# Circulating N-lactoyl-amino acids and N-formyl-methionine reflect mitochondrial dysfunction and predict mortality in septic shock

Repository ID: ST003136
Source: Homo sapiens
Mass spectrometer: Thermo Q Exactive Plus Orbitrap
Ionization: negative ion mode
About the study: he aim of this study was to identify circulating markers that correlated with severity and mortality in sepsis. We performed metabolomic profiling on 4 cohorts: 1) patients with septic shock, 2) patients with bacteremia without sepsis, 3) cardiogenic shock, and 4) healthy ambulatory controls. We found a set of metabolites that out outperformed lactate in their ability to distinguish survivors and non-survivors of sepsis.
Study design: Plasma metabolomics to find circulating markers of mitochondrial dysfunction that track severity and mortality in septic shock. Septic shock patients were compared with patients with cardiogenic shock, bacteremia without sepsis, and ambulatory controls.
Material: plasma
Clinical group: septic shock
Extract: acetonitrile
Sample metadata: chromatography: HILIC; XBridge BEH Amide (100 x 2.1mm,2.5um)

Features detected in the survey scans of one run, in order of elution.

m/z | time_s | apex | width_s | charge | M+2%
355.136 | 303 | 1.3e5 | 6 | - | -
246.981 | 303 | 1.2e5 | 3 | - | -
167.046 | 303 | 1.2e5 | 6 | - | -
112.040 | 303 | 1.2e5 | 8 | - | -
217.048 | 304 | 8.4e5 | 7 | - | -
173.093 | 304 | 7.1e5 | 7 | - | -
296.135 | 304 | 6.7e5 | 7 | 1 | -
357.161 | 304 | 6.6e5 | 6 | - | -
272.098 | 304 | 5.0e5 | 13 | - | -
185.057 | 304 | 5.0e5 | 6 | - | -
362.122 | 304 | 4.3e5 | 7 | - | -
125.004 | 304 | 3.4e5 | 6 | - | -
506.151 | 304 | 3.3e5 | 7 | - | -
264.072 | 304 | 3.1e5 | 12 | - | -
415.161 | 304 | 2.8e5 | 7 | - | -
219.045 | 304 | 2.7e5 | 8 | - | -
199.098 | 304 | 2.6e5 | 6 | - | -
241.093 | 304 | 2.5e5 | 6 | - | -
302.155 | 304 | 2.3e5 | 7 | - | -
270.092 | 304 | 2.2e5 | 12 | - | -
328.107 | 304 | 1.8e5 | 8 | - | -
334.126 | 304 | 1.8e5 | 14 | - | -
199.007 | 304 | 1.4e5 | 22 | - | -
222.047 | 305 | 5.6e5 | 15 | - | -
394.135 | 305 | 5.6e5 | 9 | - | -
129.019 | 305 | 5.0e5 | 37 | - | -
113.020 | 305 | 4.1e5 | 5 | - | -
275.108 | 305 | 3.4e5 | 12 | - | -
321.080 | 305 | 3.2e5 | 15 | - | -
152.055 | 305 | 2.3e5 | 5 | - | -
227.079 | 305 | 2.2e5 | 12 | - | -
94.039 | 305 | 2.2e5 | 13 | - | -
313.115 | 305 | 2.1e5 | 9 | - | -
335.649 | 305 | 1.7e5 | 6 | - | -
269.121 | 305 | 1.6e5 | 6 | - | -
543.281 | 306 | 1.0e6 | 5 | 1 | -
400.690 | 306 | 8.1e5 | 5 | - | -
133.051 | 306 | 7.8e5 | 5 | - | -
244.094 | 306 | 7.2e5 | 13 | - | -
310.658 | 306 | 6.8e5 | 5 | 2 | -
318.114 | 306 | 6.8e5 | 8 | - | -
490.721 | 306 | 4.3e5 | 5 | - | -
145.062 | 306 | 4.3e5 | 9 | - | -
86.025 | 306 | 4.2e5 | 9 | - | -
493.731 | 306 | 3.8e5 | 5 | - | -
178.975 | 306 | 3.6e5 | 10 | - | -
191.056 | 306 | 3.5e5 | 7 | - | -
237.091 | 306 | 2.7e5 | 13 | - | -
403.700 | 306 | 2.5e5 | 6 | - | -
193.035 | 306 | 2.2e5 | 21 | - | -
179.072 | 306 | 1.9e5 | 10 | - | -
224.066 | 306 | 1.7e5 | 9 | - | -
179.028 | 306 | 1.6e5 | 12 | - | -
125.053 | 306 | 1.6e5 | 7 | - | -
186.081 | 306 | 1.6e5 | 10 | - | -
114.936 | 306 | 1.5e5 | 58 | - | -
344.135 | 306 | 1.5e5 | 8 | - | -
151.059 | 306 | 1.3e5 | 8 | - | -
254.053 | 306 | 1.2e5 | 7 | - | -
178.048 | 306 | 9.4e4 | 8 | - | -
196.073 | 307 | 9.1e5 | 6 | - | -
101.061 | 307 | 8.5e5 | 6 | - | -
485.166 | 307 | 6.6e5 | 6 | - | -
324.131 | 307 | 5.5e5 | 3 | - | -
497.749 | 307 | 3.7e5 | 5 | - | -
223.056 | 307 | 2.4e5 | 15 | - | -
278.118 | 307 | 2.1e5 | 10 | - | -
158.046 | 307 | 1.8e5 | 14 | - | -
157.037 | 307 | 1.5e5 | 9 | - | -
330.113 | 307 | 1.4e5 | 10 | - | -
99.028 | 307 | 1.3e5 | 7 | - | -
433.111 | 308 | 8.5e5 | 6 | - | -
348.143 | 308 | 7.5e5 | 7 | - | -
162.059 | 308 | 6.0e5 | 5 | - | -
317.130 | 308 | 5.3e5 | 5 | - | -
134.977 | 308 | 4.1e5 | 8 | - | -
171.066 | 308 | 4.1e5 | 7 | - | -
329.109 | 308 | 3.7e5 | 9 | - | -
88.041 | 308 | 3.7e5 | 8 | - | -
109.041 | 308 | 3.3e5 | 8 | - | -
101.028 | 308 | 2.7e5 | 8 | - | -
377.145 | 308 | 2.3e5 | 8 | - | -
344.655 | 308 | 2.2e5 | 9 | - | -
505.147 | 308 | 2.0e5 | 8 | - | -
307.084 | 308 | 1.9e5 | 13 | - | -
496.229 | 308 | 1.9e5 | 8 | - | -
335.129 | 308 | 1.7e5 | 7 | - | -
113.993 | 308 | 1.5e5 | 5 | - | -
277.087 | 308 | 1.3e5 | 9 | - | -
93.046 | 308 | 1.2e5 | 7 | - | -
143.021 | 308 | 1.1e5 | 20 | - | -
215.137 | 308 | 1.1e5 | 15 | - | -
231.082 | 309 | 5.2e5 | 10 | - | -
127.001 | 309 | 4.0e5 | 14 | - | -
159.077 | 309 | 3.7e5 | 6 | - | -
156.027 | 309 | 3.5e5 | 12 | - | -
77.016 | 309 | 3.2e5 | 13 | - | -
201.038 | 309 | 2.8e5 | 13 | - | -
370.156 | 309 | 2.5e5 | 10 | - | -
91.004 | 309 | 2.5e5 | 10 | - | -
88.004 | 309 | 2.2e5 | 14 | - | -
183.061 | 309 | 2.1e5 | 10 | - | -
169.070 | 309 | 1.8e5 | 14 | - | -
159.030 | 309 | 1.8e5 | 17 | - | -
153.059 | 309 | 1.8e5 | 9 | - | -
110.025 | 309 | 1.7e5 | 6 | - | -
496.194 | 309 | 1.5e5 | 8 | - | -
567.317 | 311 | 9.9e5 | 6 | - | -
115.040 | 311 | 9.7e5 | 12 | - | -
269.088 | 311 | 8.6e5 | 12 | - | -
153.017 | 311 | 8.6e5 | 12 | - | -
107.035 | 311 | 7.8e5 | 12 | - | -
112.017 | 311 | 7.5e5 | 12 | - | -
104.035 | 311 | 7.2e5 | 13 | - | -
122.045 | 311 | 6.9e5 | 12 | - | -
99.045 | 311 | 6.6e5 | 13 | - | -
364.136 | 311 | 6.5e5 | 12 | - | -
439.161 | 311 | 5.7e5 | 3 | - | -
76.040 | 311 | 5.3e5 | 12 | - | -
81.035 | 311 | 5.0e5 | 12 | - | -
171.041 | 311 | 4.8e5 | 5 | - | -
565.302 | 311 | 4.7e5 | 9 | 1 | -
316.117 | 311 | 4.7e5 | 8 | - | -
102.046 | 311 | 4.1e5 | 12 | - | -
88.012 | 311 | 4.0e5 | 12 | - | -
120.057 | 311 | 3.4e5 | 12 | - | -
117.033 | 311 | 3.2e5 | 12 | - | -
92.031 | 311 | 3.2e5 | 6 | - | -
407.096 | 311 | 3.1e5 | 12 | - | -
378.150 | 311 | 2.9e5 | 14 | - | -
110.045 | 311 | 2.8e5 | 12 | - | -
152.056 | 311 | 2.7e5 | 7 | - | -
92.038 | 311 | 2.6e5 | 13 | - | -
267.079 | 311 | 2.6e5 | 12 | - | -
111.009 | 311 | 2.4e5 | 13 | - | -
246.075 | 311 | 2.1e5 | 5 | - | -
84.009 | 311 | 2.0e5 | 15 | - | -
247.102 | 311 | 1.9e5 | 10 | - | -
459.151 | 311 | 1.9e5 | 8 | - | -
86.052 | 311 | 1.7e5 | 9 | - | -
107.042 | 311 | 1.7e5 | 10 | - | -
171.027 | 311 | 1.7e5 | 10 | - | -
559.209 | 311 | 1.7e5 | 14 | - | -
133.014 | 311 | 1.6e5 | 19 | - | -
92.064 | 311 | 1.5e5 | 8 | - | -
144.067 | 311 | 1.5e5 | 10 | - | -
409.114 | 311 | 1.0e5 | 14 | - | -
124.040 | 311 | 8.0e4 | 34 | - | -
282.084 | 312 | 8.3e5 | 7 | - | -
148.052 | 312 | 7.2e5 | 13 | - | -
261.059 | 312 | 5.0e5 | 13 | - | -
504.136 | 312 | 4.4e5 | 5 | - | -
409.695 | 312 | 4.1e5 | 5 | - | -
271.067 | 312 | 3.3e5 | 12 | - | -
207.051 | 312 | 2.9e5 | 13 | - | -
120.045 | 312 | 2.6e5 | 12 | - | -
401.076 | 312 | 2.5e5 | 13 | - | -
204.051 | 312 | 2.3e5 | 12 | - | -
128.005 | 312 | 1.8e5 | 12 | - | -
205.052 | 312 | 1.8e5 | 6 | - | -
382.183 | 312 | 1.6e5 | 5 | - | -
494.215 | 312 | 1.3e5 | 7 | - | -
226.083 | 312 | 9.5e4 | 8 | - | -
253.057 | 313 | 8.2e5 | 14 | - | -
303.114 | 313 | 6.9e5 | 3 | - | -
553.189 | 313 | 5.1e5 | 14 | - | -
547.169 | 313 | 4.4e5 | 14 | 1 | -
259.077 | 313 | 4.1e5 | 13 | - | -
495.223 | 313 | 3.5e5 | 5 | - | -
288.140 | 313 | 3.5e5 | 5 | - | -
130.051 | 313 | 3.2e5 | 9 | - | -
233.078 | 313 | 2.6e5 | 5 | - | -
162.041 | 313 | 2.4e5 | 13 | - | -
353.120 | 313 | 2.1e5 | 9 | - | -
135.012 | 313 | 1.8e5 | 9 | - | -
125.018 | 314 | 3.9e5 | 3 | - | -
193.072 | 314 | 2.1e5 | 9 | - | -
159.041 | 314 | 1.7e5 | 7 | - | -
319.067 | 315 | 9.2e5 | 5 | - | -
96.021 | 315 | 8.9e5 | 6 | - | -
284.145 | 315 | 7.9e5 | 5 | - | -
183.029 | 315 | 6.4e5 | 5 | - | -
145.014 | 315 | 5.6e5 | 6 | - | -
353.105 | 315 | 4.5e5 | 4 | - | -
617.302 | 315 | 4.0e5 | 4 | - | -
287.089 | 315 | 3.6e5 | 6 | - | -
251.077 | 315 | 2.6e5 | 8 | - | -
458.188 | 315 | 2.5e5 | 5 | - | -
256.094 | 315 | 2.3e5 | 4 | - | -
427.125 | 315 | 2.3e5 | 5 | - | -
184.036 | 315 | 2.1e5 | 6 | - | -
168.981 | 315 | 2.1e5 | 4 | - | -
114.934 | 315 | 8.3e4 | 8 | - | -
140.029 | 315 | 8.0e4 | 7 | - | -
154.966 | 316 | 9.8e5 | 4 | - | -
245.043 | 316 | 6.1e5 | 5 | - | -
158.082 | 316 | 5.0e5 | 6 | - | -
241.012 | 316 | 3.6e5 | 5 | - | -
83.764 | 316 | 2.4e5 | 6 | - | -
225.088 | 316 | 2.2e5 | 7 | - | -
